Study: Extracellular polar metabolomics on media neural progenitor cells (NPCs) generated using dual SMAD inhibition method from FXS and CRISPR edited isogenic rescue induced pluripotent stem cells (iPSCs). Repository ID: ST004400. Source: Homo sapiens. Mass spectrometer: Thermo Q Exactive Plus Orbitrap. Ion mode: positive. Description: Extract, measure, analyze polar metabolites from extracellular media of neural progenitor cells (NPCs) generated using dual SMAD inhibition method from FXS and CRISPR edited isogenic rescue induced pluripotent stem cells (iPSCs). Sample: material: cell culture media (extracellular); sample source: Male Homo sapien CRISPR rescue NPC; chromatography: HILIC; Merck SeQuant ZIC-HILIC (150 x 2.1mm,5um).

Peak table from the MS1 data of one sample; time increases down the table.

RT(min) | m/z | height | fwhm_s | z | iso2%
3.65 | 180.088 | 1.0e5 | 75 | - | -
3.65 | 108.045 | 8.9e4 | 112 | - | -
3.65 | 195.076 | 5.8e4 | 45 | - | -
3.65 | 168.076 | 5.6e4 | 11 | - | -
3.68 | 193.097 | 2.6e5 | 27 | - | -
3.68 | 193.133 | 1.7e5 | 138 | - | -
3.68 | 87.056 | 1.4e5 | 135 | - | -
3.68 | 200.184 | 1.4e5 | 149 | - | -
3.68 | 335.130 | 1.1e5 | 108 | - | -
3.68 | 313.175 | 9.7e4 | 174 | - | -
3.68 | 208.022 | 9.3e4 | 16 | - | -
3.68 | 123.067 | 5.2e4 | 7 | - | -
3.70 | 154.053 | 2.0e5 | 6 | - | -
3.70 | 236.035 | 1.5e5 | 145 | - | -
3.70 | 182.048 | 1.3e5 | 10 | - | -
3.70 | 196.077 | 1.2e5 | 11 | - | -
3.70 | 164.118 | 1.0e5 | 80 | - | -
3.70 | 405.199 | 9.4e4 | 108 | - | -
3.70 | 163.112 | 7.7e4 | 66 | - | -
3.72 | 118.065 | 2.1e5 | 20 | - | -
3.72 | 106.065 | 1.5e5 | 22 | - | -
3.72 | 274.054 | 1.3e5 | 16 | - | -
3.72 | 148.116 | 1.1e5 | 169 | - | -
3.72 | 73.085 | 7.7e4 | 16 | - | -
3.72 | 347.140 | 7.5e4 | 7 | - | -
3.72 | 213.094 | 5.6e4 | 17 | - | -
3.75 | 113.071 | 4.9e5 | 162 | - | -
3.75 | 146.980 | 4.3e5 | 151 | - | -
3.75 | 241.154 | 1.7e5 | 181 | - | -
3.75 | 124.039 | 1.6e5 | 29 | - | -
3.75 | 210.112 | 1.1e5 | 29 | - | -
3.75 | 410.186 | 8.0e4 | 23 | - | -
3.75 | 311.169 | 8.0e4 | 11 | - | -
3.75 | 175.086 | 7.7e4 | 26 | - | -
3.75 | 270.154 | 7.1e4 | 16 | - | -
3.77 | 365.206 | 9.0e4 | 154 | - | -
3.77 | 400.243 | 5.5e4 | 32 | - | -
3.80 | 169.072 | 2.1e5 | 145 | - | -
3.80 | 94.065 | 1.6e5 | 27 | - | -
3.80 | 303.123 | 1.3e5 | 7 | - | -
